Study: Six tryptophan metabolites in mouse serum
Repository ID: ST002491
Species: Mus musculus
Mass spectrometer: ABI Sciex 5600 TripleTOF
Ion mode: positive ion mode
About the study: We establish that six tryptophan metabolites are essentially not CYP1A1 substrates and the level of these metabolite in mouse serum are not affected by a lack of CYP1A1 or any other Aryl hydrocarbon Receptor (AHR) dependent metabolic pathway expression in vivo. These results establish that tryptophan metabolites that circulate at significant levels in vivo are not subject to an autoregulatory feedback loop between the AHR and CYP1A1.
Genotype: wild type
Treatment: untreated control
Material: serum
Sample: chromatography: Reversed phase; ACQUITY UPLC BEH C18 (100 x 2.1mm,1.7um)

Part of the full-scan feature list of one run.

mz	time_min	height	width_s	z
131.929	3.13	7.3e2	62	-
481.298	3.13	5.6e2	12	-
67.021	3.13	4.7e2	14	-
133.927	3.13	4.4e2	40	-
531.315	3.13	4.4e2	19	-
102.092	3.13	3.8e2	14	-
55.934	3.13	3.8e2	83	-
164.923	3.13	2.5e2	10	-
293.197	3.17	7.2e2	40	-
357.188	3.17	6.1e2	81	-
600.440	3.17	4.2e2	26	-
445.242	3.17	3.9e2	45	-
202.997	3.17	2.3e2	19	-
286.134	3.17	2.3e2	21	-
476.292	3.17	2.0e2	64	-
137.963	3.17	1.8e2	14	-
148.932	3.17	1.5e2	12	-
142.960	3.21	3.3e2	57	-
177.948	3.21	2.0e2	24	-
241.066	3.21	1.2e2	26	-
382.281	3.21	1.2e2	21	-
310.128	3.25	1.1e3	12	1
221.090	3.25	4.9e2	10	-
172.096	3.25	2.2e2	21	-
216.128	3.25	2.1e2	21	-
215.016	3.25	1.8e2	31	-
138.972	3.25	1.8e2	19	-
350.120	3.25	1.6e2	10	-
592.374	3.25	1.5e2	19	-
73.944	3.29	9.1e1	24	-
329.154	3.33	4.7e2	24	-
55.007	3.33	2.6e2	12	-
291.951	3.33	1.3e2	26	-
384.115	3.37	1.2e3	10	1
146.081	3.37	8.5e2	10	-
190.045	3.37	6.0e2	10	-
229.105	3.37	1.7e2	19	-
111.009	3.37	8.6e1	21	-
173.065	3.41	1.4e3	7	-
169.018	3.41	1.2e3	7	-
199.030	3.41	1.1e3	7	-
415.232	3.41	6.9e2	10	-
413.268	3.41	5.5e2	10	-
116.073	3.41	4.5e2	10	-
387.197	3.41	4.3e2	33	-
655.461	3.41	4.1e2	12	-
606.393	3.41	2.4e2	24	-
612.405	3.41	2.2e2	10	-
503.279	3.41	2.2e2	14	-
69.012	3.41	1.6e2	12	-
589.358	3.41	1.4e2	19	-
294.200	3.41	1.3e2	12	-
161.095	3.41	1.3e2	38	-
239.237	3.41	1.3e2	21	-
376.126	3.45	2.4e2	10	-
382.081	3.45	2.3e2	21	-
56.964	3.45	2.0e2	36	-
687.485	3.45	1.5e2	21	-
334.040	3.45	1.4e2	17	-
82.014	3.45	1.4e2	36	-
277.096	3.45	1.1e2	26	-
112.006	3.45	9.0e1	21	-
156.041	3.49	1.1e2	19	-
55.008	3.53	2.5e2	33	-
56.942	3.53	9.9e1	17	-
744.517	3.57	2.0e2	12	-
275.889	3.57	1.7e2	57	-
149.023	3.57	1.2e2	17	-
191.936	3.57	1.1e2	29	-
359.204	3.61	1.2e3	162	-
255.059	3.61	8.0e2	14	-
517.299	3.61	7.5e2	10	-
547.346	3.61	6.7e2	24	-
352.235	3.61	5.5e2	7	-
390.255	3.61	5.1e2	19	-
371.102	3.61	4.8e2	45	-
548.350	3.61	4.3e2	14	-
388.240	3.61	2.8e2	12	-
287.146	3.61	2.8e2	81	-
228.091	3.61	2.7e2	14	-
393.296	3.61	2.5e2	31	-
415.195	3.61	2.4e2	19	-
300.149	3.61	2.0e2	31	-
440.322	3.61	1.8e2	12	-
178.122	3.61	1.8e2	12	-
234.097	3.61	1.7e2	19	-
481.334	3.61	1.7e2	38	-
671.457	3.61	1.6e2	17	-
171.063	3.61	1.2e2	33	-
185.922	3.61	1.2e2	21	-
87.924	3.61	1.1e2	17	-
217.105	3.64	1.6e3	12	-
122.096	3.64	2.4e2	10	-
214.112	3.64	2.3e2	62	-
153.053	3.64	1.8e2	52	-
201.073	3.64	1.7e2	78	-
571.393	3.64	1.6e2	26	-
451.289	3.64	1.4e2	29	-
245.099	3.64	1.3e2	38	-
163.077	3.64	1.2e2	26	-
